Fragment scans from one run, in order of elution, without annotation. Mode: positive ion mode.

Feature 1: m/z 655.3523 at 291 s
<peaks>
[116.0693, 218]
[125.0687, 158]
[164.0775, 156]
[166.0918, 170]
[180.0979, 160]
[199.1204, 205]
[200.1373, 178]
[211.1461, 150]
[212.0913, 198]
[219.1325, 152]
[222.0834, 154]
[229.1546, 158]
[243.1356, 158]
[277.1006, 147]
[284.1956, 169]
[290.1514, 178]
[313.1779, 212]
[329.1408, 156]
[331.1760, 147]
[333.1649, 145]
[343.1262, 185]
[357.1202, 152]
[437.2317, 194]
[484.2991, 180]
[621.3192, 147]
[652.3353, 176]
[652.8536, 149]
[655.3439, 999]
</peaks>

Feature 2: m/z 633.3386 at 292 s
<peaks>
[120.0815, 147]
[133.0859, 113]
[136.0777, 118]
[155.0684, 81]
[177.1120, 86]
[197.0917, 82]
[217.1142, 82]
[229.1222, 105]
[229.1512, 135]
[261.1293, 99]
[302.1571, 80]
[305.1602, 139]
[310.1424, 72]
[343.1598, 87]
[344.1731, 81]
[383.1534, 71]
[393.2048, 130]
[403.0723, 86]
[407.1411, 72]
[416.1856, 72]
[437.2289, 117]
[448.2232, 85]
[457.7305, 78]
[534.0567, 77]
[630.3274, 137]
[630.8332, 250]
[631.2553, 91]
[633.3374, 999]
</peaks>

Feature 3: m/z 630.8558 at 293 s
<peaks>
[110.0746, 450]
[133.0861, 937]
[155.0735, 398]
[177.1124, 999]
[187.1416, 492]
[215.1448, 416]
[229.1517, 880]
[235.1112, 497]
[272.1814, 483]
[301.1076, 502]
[313.0833, 525]
[331.1779, 440]
[337.1714, 398]
[357.1593, 497]
[361.1858, 407]
[393.2081, 601]
[393.2195, 492]
[397.1362, 506]
[410.1186, 398]
[415.1415, 416]
[417.1284, 421]
[435.2139, 459]
[435.6511, 402]
[450.2144, 525]
[481.2526, 412]
[485.2453, 431]
[525.2742, 435]
[613.3395, 454]
</peaks>

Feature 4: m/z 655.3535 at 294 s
<peaks>
[128.0742, 73]
[129.0988, 61]
[133.0862, 263]
[155.0704, 72]
[177.1143, 90]
[187.1397, 57]
[196.0981, 69]
[200.1353, 70]
[217.1035, 86]
[227.1057, 58]
[242.1471, 54]
[261.1349, 63]
[287.1453, 70]
[305.1587, 93]
[327.1875, 68]
[328.0927, 59]
[329.1461, 78]
[437.2296, 77]
[438.2441, 57]
[465.1045, 55]
[467.2352, 54]
[481.2600, 74]
[525.3051, 55]
[533.2623, 56]
[652.3392, 247]
[652.8434, 297]
[653.3370, 202]
[655.3502, 999]
</peaks>

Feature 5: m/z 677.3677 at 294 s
<peaks>
[110.0713, 193]
[116.0692, 209]
[136.0753, 255]
[187.1094, 182]
[207.1139, 377]
[224.0921, 180]
[235.1049, 497]
[236.9824, 182]
[298.1638, 211]
[314.1822, 178]
[319.0408, 203]
[323.1012, 207]
[327.2012, 191]
[341.6979, 197]
[348.1855, 166]
[349.1828, 178]
[350.1358, 943]
[351.1359, 209]
[383.1453, 174]
[393.2122, 166]
[421.2105, 249]
[433.2440, 166]
[449.2032, 358]
[481.2552, 184]
[527.3254, 178]
[674.3494, 307]
[674.8607, 253]
[677.3653, 999]
</peaks>

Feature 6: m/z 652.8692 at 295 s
<peaks>
[99.0427, 361]
[111.0446, 324]
[133.0871, 587]
[155.0724, 835]
[159.0914, 368]
[160.0440, 310]
[173.0789, 310]
[175.0976, 408]
[177.1123, 550]
[217.1013, 335]
[218.1108, 361]
[227.1043, 324]
[235.1028, 503]
[261.1271, 897]
[321.1240, 365]
[323.0890, 507]
[329.1028, 317]
[331.1723, 314]
[339.0648, 332]
[344.1655, 343]
[349.1842, 488]
[393.2065, 649]
[394.2174, 638]
[437.2331, 853]
[481.2613, 999]
[483.2327, 317]
[485.2311, 419]
[635.3047, 314]
</peaks>

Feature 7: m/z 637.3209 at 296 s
<peaks>
[110.0714, 21]
[120.0816, 23]
[133.0882, 16]
[180.1035, 22]
[201.1223, 18]
[215.1396, 23]
[255.0964, 18]
[271.1440, 18]
[285.1618, 17]
[286.1552, 18]
[323.1658, 17]
[330.1527, 32]
[331.1581, 16]
[343.1655, 442]
[344.1710, 999]
[344.2317, 20]
[345.1750, 286]
[346.1791, 65]
[468.2492, 43]
[468.3171, 15]
[469.2569, 232]
[470.2601, 53]
[471.2636, 17]
[495.2150, 17]
[512.2366, 165]
[513.2433, 66]
[634.8531, 19]
[637.3238, 558]
</peaks>

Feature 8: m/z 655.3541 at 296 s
<peaks>
[130.0660, 63]
[133.0850, 192]
[134.0898, 65]
[159.0965, 68]
[187.1085, 65]
[229.1553, 92]
[239.1139, 75]
[261.1273, 65]
[263.1331, 61]
[303.1336, 90]
[313.1883, 64]
[335.1657, 60]
[349.1774, 94]
[355.0876, 75]
[367.1559, 67]
[389.1088, 72]
[393.2101, 84]
[415.2011, 62]
[420.2240, 65]
[437.2325, 111]
[481.2593, 140]
[482.2032, 73]
[630.3099, 94]
[652.3423, 102]
[652.8386, 170]
[653.3423, 189]
[653.8533, 73]
[655.3514, 999]
</peaks>

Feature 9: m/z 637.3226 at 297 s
<peaks>
[136.0769, 14]
[159.0905, 10]
[271.1446, 32]
[272.1494, 12]
[285.1555, 18]
[329.1539, 11]
[343.1650, 360]
[344.1727, 999]
[345.1753, 256]
[346.1772, 35]
[468.2466, 23]
[469.2557, 155]
[470.2589, 75]
[471.2626, 13]
[512.2383, 108]
[513.2428, 36]
[514.2406, 10]
[637.3228, 283]
</peaks>

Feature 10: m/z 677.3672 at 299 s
<peaks>
[111.0418, 65]
[120.0795, 51]
[129.1037, 69]
[133.0862, 77]
[137.0814, 43]
[177.1075, 108]
[199.1025, 48]
[283.1814, 44]
[287.1460, 44]
[302.0986, 61]
[306.1606, 86]
[342.1034, 57]
[349.1873, 73]
[357.1396, 48]
[375.1940, 44]
[393.2053, 109]
[481.2693, 44]
[520.2616, 57]
[525.2851, 66]
[569.2974, 47]
[569.3875, 46]
[609.2911, 48]
[612.1969, 51]
[674.3455, 182]
[674.8544, 212]
[675.3541, 63]
[675.8669, 53]
[677.3657, 999]
</peaks>

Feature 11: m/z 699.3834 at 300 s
<peaks>
[111.0417, 93]
[130.0677, 97]
[133.0857, 192]
[155.0695, 83]
[177.1099, 134]
[201.1508, 78]
[243.1233, 85]
[265.1346, 88]
[265.1670, 81]
[269.1404, 79]
[284.0953, 82]
[299.1347, 88]
[327.2016, 81]
[366.1561, 88]
[375.1983, 76]
[388.1639, 89]
[437.2334, 122]
[446.2198, 76]
[464.2582, 76]
[481.2507, 85]
[493.7134, 86]
[525.2964, 123]
[674.3427, 81]
[696.3643, 283]
[696.8731, 145]
[697.3763, 152]
[697.8605, 122]
[699.3767, 999]
</peaks>

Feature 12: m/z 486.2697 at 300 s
<peaks>
[110.0703, 51]
[120.0846, 96]
[133.0653, 41]
[139.0433, 42]
[148.0781, 42]
[168.0644, 102]
[177.0937, 43]
[181.0396, 51]
[182.0903, 98]
[196.1084, 41]
[211.1258, 40]
[226.0876, 41]
[247.1411, 46]
[256.1114, 45]
[275.1412, 45]
[287.1522, 46]
[289.1208, 58]
[298.1387, 46]
[301.1635, 52]
[304.1681, 41]
[343.1718, 161]
[345.1416, 154]
[346.1414, 59]
[359.1920, 52]
[361.1859, 999]
[362.1904, 312]
[363.1899, 58]
[486.2712, 253]
</peaks>

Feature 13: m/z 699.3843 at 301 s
<peaks>
[133.0865, 128]
[134.0870, 49]
[141.0584, 72]
[166.0979, 45]
[173.1259, 51]
[180.0999, 64]
[201.1154, 50]
[229.1595, 70]
[243.1288, 45]
[258.1353, 49]
[261.1341, 59]
[287.1409, 75]
[293.1419, 51]
[305.1558, 83]
[318.1152, 44]
[341.2554, 56]
[343.1733, 42]
[349.1811, 54]
[393.2076, 64]
[394.2013, 64]
[435.1415, 50]
[437.2325, 43]
[477.2030, 46]
[674.8303, 47]
[696.3605, 181]
[696.8737, 135]
[697.3719, 130]
[699.3755, 999]
</peaks>

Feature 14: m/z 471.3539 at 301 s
<peaks>
[122.0946, 81]
[124.0749, 77]
[126.0936, 106]
[128.0428, 80]
[130.0638, 77]
[156.0774, 181]
[166.0861, 231]
[178.0845, 165]
[180.1022, 164]
[182.0899, 178]
[193.0926, 118]
[199.1797, 330]
[227.1781, 212]
[245.1850, 147]
[277.0939, 115]
[285.1595, 163]
[286.1691, 85]
[303.1142, 140]
[303.1719, 82]
[305.1467, 77]
[310.1055, 78]
[327.1684, 112]
[344.1728, 225]
[345.1800, 999]
[346.1826, 194]
[358.1867, 78]
[393.2098, 84]
[408.1409, 81]
</peaks>

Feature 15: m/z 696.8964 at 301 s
<peaks>
[123.0784, 320]
[133.0864, 999]
[137.0584, 320]
[217.1109, 283]
[239.1499, 294]
[259.1423, 215]
[270.1197, 272]
[275.1313, 224]
[301.1225, 255]
[311.1027, 238]
[331.1700, 343]
[349.1803, 215]
[362.1418, 221]
[373.0885, 311]
[393.2060, 323]
[419.2213, 303]
[435.4982, 226]
[437.2400, 306]
[470.1772, 221]
[479.1217, 224]
[481.2579, 490]
[501.2461, 224]
[525.2946, 252]
[548.6114, 226]
[575.7851, 232]
[591.3076, 289]
[681.2594, 221]
[694.2930, 286]
</peaks>

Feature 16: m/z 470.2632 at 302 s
<peaks>
[110.0727, 85]
[123.0423, 43]
[126.0931, 47]
[129.1007, 54]
[135.0826, 42]
[150.0572, 50]
[156.0778, 91]
[162.0666, 42]
[166.0872, 176]
[167.0889, 42]
[180.1005, 79]
[189.0550, 42]
[197.1306, 70]
[198.1182, 44]
[199.1817, 179]
[206.1171, 49]
[213.1262, 66]
[227.1783, 96]
[233.0751, 47]
[285.1620, 124]
[303.1728, 47]
[304.1718, 40]
[328.1144, 53]
[344.1713, 91]
[345.1806, 999]
[346.1814, 203]
[467.2315, 48]
[470.2658, 499]
</peaks>

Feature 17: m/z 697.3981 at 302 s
<peaks>
[129.1112, 290]
[131.0693, 462]
[133.0867, 999]
[155.0686, 457]
[177.1119, 356]
[187.1087, 267]
[199.0927, 287]
[207.1121, 393]
[217.1153, 425]
[221.1396, 468]
[222.1114, 267]
[227.1060, 307]
[261.1347, 359]
[305.1576, 879]
[306.1634, 330]
[344.1277, 304]
[349.1802, 778]
[350.1854, 279]
[375.1971, 299]
[393.2060, 790]
[394.2105, 310]
[419.2183, 287]
[495.1380, 284]
[514.2395, 273]
[533.5706, 264]
[569.3113, 264]
[635.3490, 290]
[695.3216, 270]
</peaks>

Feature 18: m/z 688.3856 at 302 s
<peaks>
[120.0845, 272]
[131.0700, 195]
[133.0881, 999]
[155.0722, 344]
[177.1124, 282]
[207.1033, 245]
[229.1512, 340]
[250.1332, 197]
[303.1742, 217]
[340.1421, 197]
[343.1048, 245]
[349.1788, 347]
[350.1759, 200]
[356.1577, 209]
[359.1258, 195]
[383.1754, 219]
[383.2143, 205]
[393.2086, 445]
[405.1978, 310]
[437.2318, 450]
[437.7328, 212]
[459.2847, 214]
[468.2550, 236]
[481.2628, 245]
[507.2780, 224]
[525.2913, 315]
[600.3184, 253]
[685.2185, 193]
</peaks>

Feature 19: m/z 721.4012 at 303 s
<peaks>
[113.0738, 76]
[126.0611, 108]
[133.0842, 223]
[137.0600, 110]
[143.0746, 82]
[155.0696, 159]
[157.1355, 118]
[169.0957, 76]
[173.0779, 120]
[177.1112, 223]
[183.1468, 132]
[187.1055, 92]
[227.0970, 80]
[233.1305, 124]
[287.1495, 98]
[299.1314, 102]
[351.1843, 77]
[354.1407, 86]
[371.1668, 92]
[384.1760, 119]
[401.1476, 81]
[452.7427, 78]
[475.3570, 115]
[481.2585, 96]
[525.2856, 78]
[697.3643, 81]
[718.3722, 340]
[721.3921, 999]
</peaks>

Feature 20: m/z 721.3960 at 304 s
<peaks>
[129.1044, 51]
[133.0847, 171]
[155.0781, 62]
[168.1060, 45]
[177.1122, 84]
[217.1044, 46]
[228.1333, 43]
[275.1718, 45]
[283.1712, 49]
[305.1563, 54]
[321.1794, 44]
[331.1724, 54]
[343.1658, 62]
[349.1836, 83]
[365.1439, 52]
[367.1176, 45]
[377.1417, 71]
[405.1403, 42]
[437.2416, 84]
[481.2603, 58]
[525.2977, 57]
[596.3848, 43]
[620.6803, 45]
[718.3816, 249]
[718.8730, 50]
[719.3751, 59]
[719.8828, 46]
[721.3884, 999]
</peaks>

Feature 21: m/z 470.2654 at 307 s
<peaks>
[120.0807, 33]
[126.0911, 73]
[132.0779, 23]
[150.0935, 24]
[162.0967, 26]
[166.0874, 82]
[167.0911, 29]
[169.1353, 22]
[178.0858, 40]
[180.1027, 23]
[187.1088, 88]
[194.0861, 41]
[197.1281, 38]
[199.1801, 56]
[207.0760, 22]
[227.1790, 24]
[271.1383, 26]
[272.1530, 37]
[284.1615, 27]
[285.1608, 53]
[303.1693, 33]
[327.1664, 23]
[329.1494, 27]
[343.1601, 24]
[344.1743, 79]
[345.1810, 999]
[346.1843, 194]
[470.2649, 500]
</peaks>

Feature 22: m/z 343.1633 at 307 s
<peaks>
[103.0731, 278]
[115.1398, 278]
[123.0424, 408]
[130.0640, 380]
[133.0735, 274]
[163.0773, 365]
[167.0549, 285]
[173.1679, 278]
[174.1826, 290]
[184.2095, 305]
[188.1627, 448]
[197.1299, 333]
[217.2013, 325]
[224.0939, 278]
[251.0714, 309]
[255.1076, 852]
[261.0918, 325]
[280.0995, 301]
[283.1530, 333]
[294.0992, 301]
[295.1161, 337]
[297.1205, 389]
[299.1283, 480]
[303.1065, 290]
[315.1744, 357]
[328.3684, 305]
[341.1522, 412]
[343.1609, 999]
</peaks>

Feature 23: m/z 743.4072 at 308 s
<peaks>
[133.0882, 169]
[155.0675, 61]
[177.1144, 85]
[205.1027, 71]
[215.1382, 60]
[217.1088, 86]
[229.1551, 62]
[240.0960, 88]
[243.1219, 58]
[257.1266, 75]
[261.1218, 80]
[261.1432, 70]
[263.1410, 116]
[264.1423, 69]
[270.1829, 68]
[325.1872, 57]
[343.1588, 62]
[349.1804, 62]
[352.1932, 89]
[437.2328, 94]
[437.2884, 75]
[481.2557, 73]
[525.2830, 61]
[569.3151, 62]
[740.3938, 142]
[740.9014, 138]
[741.3928, 78]
[743.4036, 999]
</peaks>

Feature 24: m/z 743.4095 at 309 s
<peaks>
[133.0854, 188]
[155.0751, 112]
[161.1174, 74]
[167.0734, 58]
[175.0985, 100]
[177.1126, 101]
[201.1255, 66]
[211.1453, 65]
[221.1328, 79]
[223.0654, 60]
[229.1297, 60]
[239.1489, 84]
[240.0993, 67]
[306.1661, 65]
[308.1614, 58]
[319.1429, 59]
[371.2253, 82]
[420.2530, 76]
[444.1821, 66]
[482.2569, 75]
[483.2995, 66]
[525.2888, 84]
[569.3112, 101]
[740.4000, 126]
[740.8914, 120]
[741.4089, 100]
[741.9023, 73]
[743.4055, 999]
</peaks>

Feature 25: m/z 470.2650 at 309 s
<peaks>
[120.0793, 169]
[126.0903, 145]
[134.0912, 105]
[136.0761, 92]
[144.0854, 68]
[166.0871, 138]
[172.9535, 85]
[180.1042, 200]
[199.1802, 132]
[207.1060, 80]
[210.1062, 72]
[227.1749, 68]
[245.1797, 118]
[247.1059, 68]
[271.1456, 107]
[285.1549, 87]
[299.1404, 93]
[301.1486, 74]
[323.1757, 68]
[344.1684, 85]
[345.1805, 999]
[346.1806, 214]
[347.1837, 109]
[348.1739, 107]
[350.0606, 73]
[452.1520, 68]
[468.3075, 64]
[470.2642, 586]
</peaks>

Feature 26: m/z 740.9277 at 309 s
<peaks>
[133.0869, 999]
[177.1108, 598]
[185.1008, 332]
[185.1252, 339]
[205.1099, 350]
[207.0632, 365]
[219.1237, 339]
[239.1394, 412]
[241.1255, 321]
[263.1381, 445]
[270.1788, 390]
[275.1660, 397]
[345.6969, 343]
[349.1848, 317]
[371.2314, 634]
[375.2002, 554]
[401.1201, 368]
[437.2369, 314]
[438.2465, 350]
[481.2564, 335]
[483.1547, 317]
[525.2821, 459]
[537.5501, 357]
[568.1194, 339]
[569.3191, 470]
[595.3246, 321]
[599.1851, 350]
[675.3789, 314]
</peaks>

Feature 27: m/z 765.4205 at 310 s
<peaks>
[133.0876, 136]
[136.0735, 87]
[157.0878, 78]
[177.1104, 99]
[207.0762, 68]
[221.1446, 89]
[224.1029, 62]
[244.1241, 78]
[266.1849, 70]
[300.2986, 60]
[305.1589, 83]
[344.1800, 60]
[351.1440, 85]
[393.2150, 113]
[437.2371, 80]
[481.2602, 96]
[482.2699, 67]
[491.2862, 60]
[525.2861, 94]
[557.0905, 62]
[569.3141, 78]
[617.3042, 76]
[715.8481, 89]
[762.4062, 173]
[762.9133, 256]
[763.2767, 60]
[763.4118, 81]
[765.4173, 999]
</peaks>

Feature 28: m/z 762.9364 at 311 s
<peaks>
[120.0893, 383]
[133.0865, 999]
[144.0782, 571]
[173.0845, 449]
[177.1129, 571]
[243.1228, 347]
[244.1219, 420]
[261.0823, 359]
[272.1626, 453]
[291.0939, 318]
[304.9390, 355]
[305.3765, 318]
[349.1859, 416]
[365.1294, 375]
[375.1951, 543]
[393.2107, 709]
[419.2296, 506]
[437.2379, 334]
[439.2346, 400]
[470.2231, 326]
[481.2602, 396]
[525.2877, 387]
[528.6379, 387]
[547.3188, 436]
[569.3228, 620]
[613.3489, 709]
[614.3298, 347]
[745.3541, 396]
</peaks>

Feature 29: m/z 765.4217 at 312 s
<peaks>
[107.0562, 101]
[120.0804, 245]
[133.0860, 390]
[155.0695, 257]
[157.1333, 124]
[167.0875, 138]
[173.0798, 203]
[177.1097, 158]
[195.1173, 120]
[197.1271, 120]
[244.1275, 139]
[245.1248, 113]
[250.1285, 101]
[252.1351, 117]
[261.1311, 117]
[287.1461, 119]
[298.6817, 108]
[299.1435, 106]
[308.1162, 127]
[325.1240, 108]
[327.2043, 112]
[509.2401, 111]
[559.2365, 113]
[564.1783, 113]
[598.3635, 106]
[614.3385, 121]
[762.4138, 129]
[765.4218, 999]
</peaks>

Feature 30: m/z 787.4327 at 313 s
<peaks>
[133.0871, 291]
[155.0703, 148]
[173.0813, 152]
[177.1114, 249]
[186.0592, 86]
[262.1279, 109]
[265.1637, 115]
[268.1304, 96]
[283.2027, 88]
[323.1229, 135]
[346.1254, 114]
[349.1782, 133]
[375.2018, 95]
[415.2335, 89]
[481.2567, 96]
[483.2929, 120]
[491.1947, 120]
[525.2951, 150]
[528.2232, 117]
[558.9252, 96]
[609.4704, 90]
[713.4235, 97]
[747.2476, 90]
[781.3383, 91]
[784.4140, 283]
[784.9113, 225]
[785.4213, 161]
[787.4287, 999]
</peaks>

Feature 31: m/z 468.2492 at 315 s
<peaks>
[108.0803, 194]
[110.0693, 208]
[120.0821, 310]
[126.0894, 168]
[134.0931, 272]
[137.0588, 279]
[150.0907, 274]
[156.0732, 165]
[166.0944, 255]
[167.0969, 158]
[168.1024, 725]
[193.0941, 168]
[194.1071, 630]
[195.1108, 172]
[211.1078, 173]
[234.0934, 163]
[283.1404, 191]
[297.1540, 475]
[299.1710, 158]
[303.1710, 175]
[321.1845, 352]
[325.1561, 803]
[332.0709, 180]
[343.1660, 999]
[344.1657, 368]
[345.1763, 605]
[422.2352, 239]
[468.2484, 838]
</peaks>

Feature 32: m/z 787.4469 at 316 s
<peaks>
[133.0843, 983]
[141.0521, 411]
[155.0691, 593]
[175.0990, 695]
[177.1147, 839]
[187.1540, 395]
[199.0990, 657]
[199.1443, 999]
[200.1073, 588]
[212.0682, 449]
[218.0085, 411]
[285.1348, 481]
[309.2011, 545]
[381.1734, 422]
[394.0606, 502]
[420.2257, 791]
[420.2878, 401]
[428.3224, 641]
[468.2441, 406]
[469.2550, 502]
[470.2718, 454]
[481.1710, 411]
[503.3040, 401]
[549.2414, 460]
[613.3396, 481]
[650.2572, 513]
[784.9410, 764]
[785.4299, 433]
</peaks>

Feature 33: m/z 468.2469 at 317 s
<peaks>
[110.0734, 168]
[120.0824, 262]
[130.0682, 164]
[132.0822, 183]
[133.1007, 162]
[160.1547, 148]
[166.0860, 169]
[168.1013, 323]
[175.0917, 147]
[180.1009, 295]
[194.0824, 190]
[194.1034, 999]
[195.1095, 182]
[208.0750, 194]
[210.1158, 178]
[211.0782, 218]
[281.1365, 222]
[297.1598, 355]
[298.1559, 159]
[299.0485, 154]
[321.1868, 250]
[325.1547, 251]
[343.1651, 557]
[345.1455, 211]
[345.1724, 327]
[466.2393, 178]
[466.2816, 185]
[468.2463, 526]
</peaks>

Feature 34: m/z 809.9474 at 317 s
<peaks>
[129.1021, 269]
[133.0844, 398]
[177.1116, 437]
[205.0439, 245]
[210.1273, 218]
[211.1452, 172]
[221.1380, 276]
[263.1004, 199]
[305.1589, 252]
[315.1402, 276]
[345.1497, 184]
[373.1674, 194]
[421.3000, 182]
[425.1562, 182]
[437.2167, 301]
[438.1883, 192]
[451.1837, 306]
[492.2213, 192]
[525.2955, 189]
[535.2012, 194]
[538.6233, 172]
[555.6541, 206]
[559.2678, 172]
[658.3819, 179]
[681.9954, 177]
[792.1035, 196]
[807.8452, 189]
[809.9495, 999]
</peaks>

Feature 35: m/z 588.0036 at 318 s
<peaks>
[103.0580, 77]
[120.0811, 150]
[129.1036, 134]
[130.0667, 72]
[132.1013, 87]
[136.0755, 93]
[155.0706, 77]
[173.1296, 405]
[199.1102, 71]
[215.1345, 73]
[217.1356, 152]
[227.1036, 213]
[230.1547, 67]
[233.1659, 86]
[245.1289, 91]
[261.1599, 72]
[279.1728, 118]
[324.1532, 80]
[325.1511, 89]
[326.1678, 102]
[343.1642, 999]
[344.1738, 666]
[466.2350, 237]
[468.2463, 86]
[469.2508, 89]
[525.2793, 69]
[578.8290, 69]
[585.2278, 74]
</peaks>

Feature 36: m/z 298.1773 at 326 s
<peaks>
[124.0761, 243]
[126.0914, 393]
[132.0802, 202]
[134.0599, 153]
[148.0760, 193]
[152.0704, 322]
[160.0757, 250]
[166.0864, 999]
[167.0872, 161]
[178.0853, 632]
[180.1017, 483]
[198.1146, 336]
[199.1233, 157]
[211.1220, 311]
[212.1310, 477]
[213.1374, 414]
[224.1380, 145]
[225.1397, 566]
[226.1446, 310]
[257.1284, 175]
[267.1454, 327]
[269.1289, 161]
[270.1364, 213]
[271.1435, 442]
[272.1512, 455]
[273.1575, 149]
[285.1595, 923]
[286.1633, 340]
</peaks>

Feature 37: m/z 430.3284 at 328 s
<peaks>
[53.9165, 147]
[101.0597, 172]
[118.0843, 204]
[128.0696, 359]
[137.0252, 150]
[160.9889, 152]
[171.0732, 147]
[180.0985, 337]
[193.0258, 162]
[201.0105, 141]
[212.1285, 141]
[223.0912, 150]
[231.0676, 185]
[232.0960, 166]
[242.1969, 145]
[245.1601, 156]
[279.1179, 145]
[283.1038, 189]
[284.1176, 172]
[291.0993, 160]
[326.1484, 145]
[347.1830, 145]
[348.2245, 164]
[383.1284, 189]
[383.3027, 147]
[387.1199, 158]
[389.1878, 185]
[430.3282, 999]
</peaks>

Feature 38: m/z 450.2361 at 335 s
<peaks>
[128.0700, 138]
[144.0435, 53]
[146.0795, 44]
[202.0690, 46]
[225.1299, 51]
[250.1055, 49]
[251.1120, 68]
[255.2127, 75]
[263.0992, 44]
[265.1355, 57]
[269.1662, 51]
[273.2186, 118]
[279.0784, 43]
[280.1354, 40]
[281.1252, 53]
[294.1306, 43]
[309.1264, 52]
[310.1278, 130]
[325.1526, 999]
[326.1562, 212]
[341.2346, 44]
[383.2928, 46]
[429.3146, 102]
[430.3303, 532]
[431.3325, 175]
[432.3396, 82]
[448.3477, 51]
[450.2386, 137]
</peaks>

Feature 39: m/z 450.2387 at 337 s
<peaks>
[110.0724, 27]
[120.0794, 29]
[126.0922, 67]
[128.0691, 64]
[129.0740, 27]
[135.1174, 26]
[146.0579, 30]
[148.0733, 28]
[161.1357, 47]
[215.1828, 27]
[250.1132, 39]
[251.1198, 80]
[255.2115, 34]
[265.1328, 65]
[273.2192, 37]
[293.1293, 36]
[309.1220, 26]
[310.1306, 154]
[311.1319, 55]
[324.1452, 31]
[325.1538, 999]
[326.1593, 264]
[327.1598, 33]
[406.2941, 71]
[430.3304, 442]
[431.3358, 174]
[432.3386, 54]
[450.2334, 96]
</peaks>

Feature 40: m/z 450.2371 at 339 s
<peaks>
[110.0724, 192]
[119.0825, 78]
[128.0721, 82]
[146.0570, 72]
[156.0759, 246]
[169.1035, 73]
[190.0882, 68]
[215.1827, 78]
[239.0771, 70]
[250.1100, 137]
[251.1169, 90]
[255.2083, 97]
[265.1334, 78]
[273.2207, 67]
[293.1205, 110]
[310.1313, 153]
[311.1378, 88]
[324.1412, 89]
[325.1541, 999]
[326.1575, 240]
[327.1400, 83]
[331.2151, 91]
[341.2457, 77]
[406.3097, 135]
[430.3312, 570]
[431.3349, 212]
[432.3431, 89]
[448.3414, 70]
</peaks>

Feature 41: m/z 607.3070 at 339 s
<peaks>
[160.9155, 41]
[164.0675, 74]
[168.0994, 58]
[170.0975, 52]
[178.0963, 52]
[179.1005, 39]
[180.1025, 100]
[251.1240, 53]
[251.1572, 42]
[261.1712, 42]
[297.1133, 40]
[299.1371, 66]
[301.1548, 65]
[303.1701, 112]
[313.1188, 68]
[315.0877, 42]
[315.1311, 191]
[316.1389, 94]
[317.1490, 999]
[318.1511, 197]
[327.1394, 42]
[342.1136, 40]
[397.1499, 43]
[405.1987, 44]
[464.2114, 45]
[484.2549, 52]
[520.6511, 41]
[590.3544, 45]
</peaks>

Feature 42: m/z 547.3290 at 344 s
<peaks>
[120.0802, 75]
[126.0913, 68]
[167.0676, 70]
[180.1000, 94]
[230.1362, 80]
[264.1711, 86]
[271.1411, 173]
[272.1542, 339]
[273.1554, 125]
[291.1714, 79]
[297.1600, 618]
[298.1674, 999]
[298.2155, 89]
[299.1703, 205]
[300.1690, 111]
[303.1693, 77]
[309.1914, 70]
[352.2095, 86]
[355.2264, 75]
[405.2227, 97]
[406.2181, 77]
[420.2234, 114]
[422.2439, 879]
[423.2481, 449]
[424.2517, 97]
[475.2034, 67]
[545.3127, 165]
[547.3260, 933]
</peaks>

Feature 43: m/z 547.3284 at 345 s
<peaks>
[86.9206, 56]
[131.0761, 62]
[133.0630, 73]
[180.1007, 100]
[201.1121, 58]
[239.0280, 60]
[250.1282, 58]
[261.1076, 83]
[263.1754, 67]
[271.1471, 104]
[272.1508, 248]
[273.1572, 69]
[275.1079, 75]
[293.1611, 67]
[295.1391, 96]
[296.1406, 77]
[297.1603, 313]
[298.1674, 999]
[299.1696, 261]
[332.2155, 71]
[337.1793, 58]
[421.2365, 82]
[422.2455, 574]
[423.2474, 280]
[439.0481, 57]
[503.2749, 59]
[517.1885, 65]
[547.3328, 416]
</peaks>

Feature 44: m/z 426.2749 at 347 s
<peaks>
[105.0723, 102]
[126.0930, 198]
[130.9971, 103]
[136.0749, 137]
[147.0782, 143]
[166.9673, 110]
[168.0684, 148]
[180.0984, 135]
[190.0861, 209]
[226.1811, 117]
[241.1621, 208]
[250.1122, 107]
[253.1613, 128]
[273.1514, 122]
[293.1757, 113]
[300.1792, 241]
[301.1884, 999]
[302.1411, 128]
[302.1927, 160]
[303.1446, 144]
[337.2482, 105]
[351.1644, 224]
[351.2324, 117]
[365.8542, 107]
[370.1096, 105]
[391.6571, 113]
[412.1284, 109]
[426.2733, 275]
</peaks>

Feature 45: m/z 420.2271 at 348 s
<peaks>
[118.0694, 88]
[120.0840, 103]
[147.0927, 88]
[159.1175, 95]
[163.0835, 88]
[169.1266, 135]
[175.1165, 103]
[186.1404, 95]
[192.0746, 86]
[192.1021, 86]
[216.0529, 100]
[220.1237, 100]
[221.0330, 100]
[223.1837, 86]
[230.0900, 102]
[235.1182, 91]
[278.7532, 86]
[295.1429, 999]
[296.1488, 145]
[298.1617, 130]
[299.1208, 106]
[301.1353, 112]
[309.1945, 136]
[355.2018, 101]
[359.1744, 125]
[372.3001, 91]
[375.2133, 109]
[390.2110, 128]
</peaks>

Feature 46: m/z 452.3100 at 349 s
<peaks>
[110.0714, 376]
[120.0603, 154]
[120.0801, 138]
[130.9969, 131]
[133.0410, 122]
[156.0771, 333]
[163.1544, 127]
[173.0471, 129]
[180.1836, 120]
[213.2012, 124]
[235.1740, 134]
[260.1027, 184]
[269.0748, 134]
[282.1016, 129]
[306.8569, 122]
[313.2038, 202]
[325.1552, 159]
[330.1187, 122]
[330.1962, 127]
[350.1638, 127]
[359.2521, 170]
[399.2898, 222]
[406.3056, 270]
[407.3001, 140]
[408.3145, 161]
[420.1562, 150]
[442.1848, 134]
[452.3093, 999]
</peaks>

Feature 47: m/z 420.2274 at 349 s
<peaks>
[104.0661, 150]
[113.1201, 150]
[115.0819, 144]
[120.0794, 182]
[126.1036, 161]
[130.0655, 165]
[130.0885, 148]
[144.9836, 155]
[151.0420, 150]
[169.1057, 148]
[169.1368, 155]
[178.9991, 265]
[180.1006, 146]
[217.1140, 224]
[226.1211, 252]
[250.1685, 169]
[255.0686, 148]
[267.1057, 186]
[277.1424, 148]
[280.1427, 190]
[295.1434, 999]
[296.1473, 567]
[330.1528, 210]
[343.1701, 229]
[363.1140, 171]
[379.9597, 165]
[418.2002, 159]
[420.2303, 271]
</peaks>

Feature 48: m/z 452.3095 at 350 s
<peaks>
[110.0698, 277]
[113.0715, 127]
[114.0883, 129]
[133.1098, 129]
[152.0688, 149]
[156.0760, 330]
[170.0103, 152]
[177.0551, 136]
[191.1362, 138]
[200.1381, 141]
[206.0356, 158]
[215.0707, 234]
[222.0965, 129]
[239.0687, 140]
[247.1377, 165]
[272.0961, 172]
[276.0912, 136]
[313.2094, 152]
[325.1537, 147]
[326.1597, 194]
[331.2157, 209]
[341.2387, 176]
[370.2547, 134]
[406.3017, 290]
[407.3065, 201]
[416.8808, 150]
[450.3016, 154]
[452.3105, 999]
</peaks>

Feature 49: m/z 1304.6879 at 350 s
<peaks>
[126.0563, 263]
[155.0729, 247]
[195.1146, 173]
[226.1158, 186]
[265.1798, 144]
[302.1500, 262]
[318.1418, 147]
[323.1692, 370]
[341.1795, 217]
[342.1856, 131]
[420.2220, 156]
[438.2333, 450]
[439.2379, 161]
[456.2239, 214]
[459.2320, 156]
[535.2858, 549]
[536.2861, 186]
[557.3076, 136]
[614.3309, 370]
[632.3349, 424]
[702.3616, 141]
[729.3943, 999]
[730.3920, 548]
[731.3939, 155]
[731.4478, 143]
[850.4429, 452]
[876.4752, 161]
[1024.5272, 160]
</peaks>

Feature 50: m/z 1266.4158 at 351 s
<peaks>
[101.0707, 218]
[126.0542, 208]
[155.0753, 284]
[226.1196, 201]
[264.1696, 273]
[274.1524, 210]
[323.1652, 206]
[361.2181, 218]
[401.2160, 228]
[431.2482, 205]
[438.2349, 892]
[439.2374, 327]
[518.2946, 206]
[519.2621, 201]
[535.2901, 534]
[536.2930, 292]
[586.3311, 247]
[626.3332, 216]
[632.3416, 512]
[662.3524, 450]
[696.3685, 711]
[697.3762, 243]
[729.3912, 999]
[730.3988, 469]
[732.3746, 201]
[860.9477, 226]
[1024.5277, 300]
[1025.5292, 220]
</peaks>

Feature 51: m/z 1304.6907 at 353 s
<peaks>
[126.0555, 178]
[155.0702, 215]
[195.1131, 228]
[217.1341, 248]
[226.1209, 211]
[274.1581, 224]
[318.1465, 203]
[373.2191, 258]
[401.2126, 304]
[420.2209, 221]
[438.2311, 591]
[439.2420, 214]
[456.2191, 177]
[474.7481, 179]
[517.2788, 410]
[533.3061, 218]
[535.2872, 999]
[536.2942, 273]
[614.3302, 501]
[615.3306, 273]
[632.3394, 298]
[634.3487, 237]
[729.3896, 856]
[730.3989, 454]
[850.4504, 218]
[851.4487, 281]
[876.4584, 232]
[1024.5178, 241]
</peaks>

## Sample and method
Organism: Homo sapiens
Instrument: maXis
Study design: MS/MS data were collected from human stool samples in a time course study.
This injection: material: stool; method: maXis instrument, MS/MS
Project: Human Stool Study from Human Stool
Keywords: Human, Time Course, Stool
